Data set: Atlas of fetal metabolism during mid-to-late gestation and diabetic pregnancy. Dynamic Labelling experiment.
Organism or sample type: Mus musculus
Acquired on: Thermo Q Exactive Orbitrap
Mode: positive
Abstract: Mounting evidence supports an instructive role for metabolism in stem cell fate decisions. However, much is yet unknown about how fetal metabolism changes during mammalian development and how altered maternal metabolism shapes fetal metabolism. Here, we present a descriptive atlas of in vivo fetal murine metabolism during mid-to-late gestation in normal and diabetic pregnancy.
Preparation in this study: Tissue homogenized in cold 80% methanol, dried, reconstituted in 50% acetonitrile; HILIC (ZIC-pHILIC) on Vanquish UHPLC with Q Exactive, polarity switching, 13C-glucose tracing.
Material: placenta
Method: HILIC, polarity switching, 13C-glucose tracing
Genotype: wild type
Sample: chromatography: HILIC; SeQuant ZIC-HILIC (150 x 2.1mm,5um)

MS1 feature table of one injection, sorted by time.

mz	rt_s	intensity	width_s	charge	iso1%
131.1623	486	1.2e4	67	-	-
340.0274	489	1.0e5	28	-	-
412.1120	489	1.0e5	16	-	-
184.0595	489	9.7e4	12	-	-
88.1125	489	8.1e4	16	-	-
184.0999	489	5.7e4	16	-	-
417.1419	489	4.4e4	22	-	-
83.0609	489	4.2e4	67	-	-
408.2331	489	3.4e4	12	-	-
548.1694	489	2.7e4	16	-	-
187.1263	489	2.2e4	83	-	-
240.1419	489	1.7e4	353	-	-
80.9732	489	1.5e4	19	-	-
250.0929	493	1.0e5	19	-	-
158.0446	493	9.8e4	16	-	-
284.0319	493	8.9e4	22	-	-
74.0242	493	8.3e4	19	-	-
263.0491	493	7.9e4	22	-	-
146.9818	493	7.4e4	22	-	-
155.1065	493	6.8e4	572	-	-
360.1492	493	5.9e4	22	-	-
361.0735	493	5.3e4	16	-	-
133.0606	493	4.8e4	16	-	-
298.0963	493	4.5e4	19	-	-
186.1233	493	4.5e4	109	-	-
384.1139	493	4.4e4	16	-	-
325.1120	493	3.7e4	25	-	-
454.1007	493	3.4e4	16	-	-
144.1018	493	3.3e4	99	-	-
193.1333	493	3.2e4	450	-	-
98.0603	493	3.1e4	19	-	-
112.1161	493	3.1e4	48	-	-
345.1045	493	3.1e4	13	-	-
157.0606	493	3.0e4	16	-	-
366.0236	493	2.9e4	19	-	-
449.0867	493	2.5e4	12	-	-
610.2306	493	2.2e4	16	-	-
576.1913	493	1.8e4	25	-	-
125.0710	493	1.5e4	92	-	-
100.1124	493	1.2e4	250	-	-
178.0084	496	1.1e5	22	-	-
374.0948	496	6.7e4	16	-	-
238.0915	496	6.6e4	16	-	-
480.0997	496	6.6e4	16	-	-
198.0365	496	6.3e4	16	-	-
252.0635	496	4.9e4	16	-	-
285.1188	496	4.1e4	19	-	-
504.1783	496	3.7e4	16	-	-
502.0810	496	3.0e4	13	-	-
473.1369	496	2.6e4	16	-	-
186.1594	496	2.2e4	16	-	-
161.0958	496	2.0e4	112	-	-
145.0495	496	1.7e4	57	-	-
112.0759	496	1.2e4	89	-	-
166.0859	496	1.0e4	34	-	-
110.0715	499	1.0e5	52	-	-
113.0000	499	9.7e4	16	-	-
271.0350	499	7.3e4	19	-	-
148.0715	499	5.3e4	22	-	-
271.1030	499	4.4e4	16	-	-
134.0811	499	3.0e4	25	-	-
248.1598	499	1.6e4	19	-	-
186.2215	499	1.5e4	58	-	-
310.1125	502	9.9e4	16	-	-
335.0630	502	8.3e4	16	1	10
292.1019	502	6.0e4	16	-	-
228.0367	502	4.3e4	16	-	-
319.0154	502	3.7e4	16	-	-
152.0703	502	8.7e3	13	-	-
98.9845	505	1.2e5	31	-	-
173.0208	505	8.2e4	16	-	-
144.9820	505	7.6e4	95	-	-
175.0825	505	7.4e4	13	-	-
195.0025	505	7.2e4	16	-	-
304.0996	505	5.0e4	13	-	-
282.1178	505	4.0e4	19	-	-
182.0575	505	3.6e4	13	-	-
193.0942	505	3.1e4	31	-	-
216.9842	505	2.7e4	13	-	-
172.0717	505	2.6e4	16	-	-
147.0266	505	8.0e3	13	-	-
88.0762	508	1.0e5	55	-	-
298.1008	508	9.3e4	13	-	-
100.0219	508	8.1e4	19	-	-
560.0780	508	6.5e4	22	-	-
533.0775	508	4.9e4	13	-	-
128.9535	508	4.1e4	19	-	-
378.0698	508	3.2e4	16	-	-
235.9962	508	3.2e4	13	-	-
445.1637	508	2.9e4	22	-	-
140.0106	508	2.3e4	16	-	-
188.0553	508	1.6e4	16	-	-
175.0061	508	1.2e4	13	-	-
359.1171	508	1.1e4	13	-	-
256.2629	508	1.0e4	42	-	-
144.9274	508	1.0e4	13	-	-
339.3443	508	5.9e3	23	-	-
176.0663	512	4.1e4	16	-	-
180.0867	512	2.9e4	13	-	-
308.0635	512	2.8e4	13	-	-
259.0919	512	1.2e4	23	-	-
249.0629	512	1.1e4	26	-	-
420.1621	512	9.2e3	16	-	-
109.0651	512	9.2e3	88	-	-
354.2092	512	5.2e3	26	-	-
97.0287	515	7.1e4	16	-	-
347.0242	515	6.5e4	13	-	-
561.1956	515	5.6e4	16	-	-
305.1448	515	3.2e4	13	-	-
770.2781	515	2.7e4	16	-	-
284.0524	515	2.5e4	19	-	-
145.1334	515	2.3e4	16	-	-
213.0153	515	2.2e4	13	-	-
306.0479	515	1.2e4	16	-	-
96.0892	515	8.8e3	223	-	-
101.0713	515	8.1e3	49	-	-
151.0864	515	8.1e3	43	-	-
183.1012	515	6.6e3	16	-	-
450.0174	518	1.1e5	16	-	-
191.0660	518	1.0e5	16	-	-
234.0245	518	5.3e4	16	-	-
748.2963	518	4.8e4	20	1	31
242.0784	518	4.0e4	13	-	-
237.9960	518	3.8e4	13	-	-
168.0687	518	3.6e4	49	-	-
450.1264	518	3.1e4	13	-	-
112.1082	518	2.6e4	133	-	-
212.0781	518	2.5e4	33	-	-
471.9995	518	2.2e4	16	-	-
506.0126	518	2.2e4	16	-	-
260.0523	518	2.0e4	13	-	-
255.0640	518	1.7e4	13	-	-
145.0606	518	1.7e4	13	-	-
422.2234	518	1.4e4	20	-	-
172.0965	518	1.2e4	213	-	-
309.0938	518	8.3e3	72	-	-
120.0809	518	5.7e3	36	-	-
169.1220	518	5.0e3	26	-	-
290.0195	521	1.1e5	13	-	-
168.0653	521	8.7e4	13	-	-
405.0082	521	7.8e4	13	-	-
639.1224	521	7.2e4	16	-	-
262.1027	521	7.2e4	27	-	-
293.0971	521	6.8e4	13	-	-
652.0509	521	5.4e4	13	-	-
136.0480	521	4.7e4	16	-	-
126.0550	521	3.4e4	16	-	-
220.1325	521	2.3e4	481	-	-
426.9900	521	2.2e4	13	-	-
442.1842	521	2.0e4	13	-	-
646.0432	521	1.6e4	13	-	-
96.0448	521	1.5e4	29	-	-
257.0415	521	1.4e4	13	-	-
206.0664	521	9.7e3	20	-	-
279.1179	521	9.6e3	13	-	-
832.0349	521	9.5e3	19	-	-
140.0705	521	7.9e3	33	-	-
216.0948	521	7.8e3	30	-	-
244.1326	521	7.5e3	20	-	-
101.0600	521	7.4e3	29	-	-
263.0819	521	6.6e3	20	-	-
235.0918	525	1.1e5	17	-	-
323.1804	525	9.6e4	13	-	-
239.0311	525	6.1e4	13	-	-
315.0790	525	5.0e4	33	-	-
314.0837	525	3.8e4	13	-	-
637.1348	525	3.6e4	23	-	-
123.0441	525	3.3e4	13	-	-
279.6856	525	3.1e4	17	-	-
278.0862	525	2.8e4	13	-	-
274.0913	525	2.6e4	13	-	-
106.0502	525	2.3e4	30	-	-
272.0872	525	2.0e4	17	-	-
438.2072	525	1.7e4	16	-	-
124.0393	525	1.3e4	88	-	-
190.0500	525	1.1e4	42	-	-
225.1230	525	1.1e4	30	-	-
212.0604	525	1.0e4	52	-	-
143.1178	525	9.0e3	39	-	-
110.0967	525	8.4e3	166	-	-
294.2056	525	8.4e3	126	-	-
230.0952	525	8.2e3	52	-	-
153.1020	525	8.1e3	46	-	-
194.1368	525	6.6e3	29	-	-
121.1012	525	5.8e3	26	-	-
315.1851	528	7.0e4	17	-	-
569.0542	528	4.3e4	13	-	-
187.0710	528	4.2e4	13	-	-
268.1024	528	3.7e4	23	-	-
234.1440	528	3.7e4	17	-	-
273.1438	528	3.4e4	17	-	-
275.1707	528	2.7e4	13	-	-
297.1745	528	2.7e4	13	-	-
289.1615	528	1.9e4	27	-	-
487.1645	528	1.8e4	26	-	-
261.1204	528	1.8e4	17	-	-
189.1233	528	1.6e4	23	-	-
331.1464	528	1.3e4	17	-	-
85.0289	528	9.8e3	30	-	-
439.2097	528	8.6e3	27	-	-
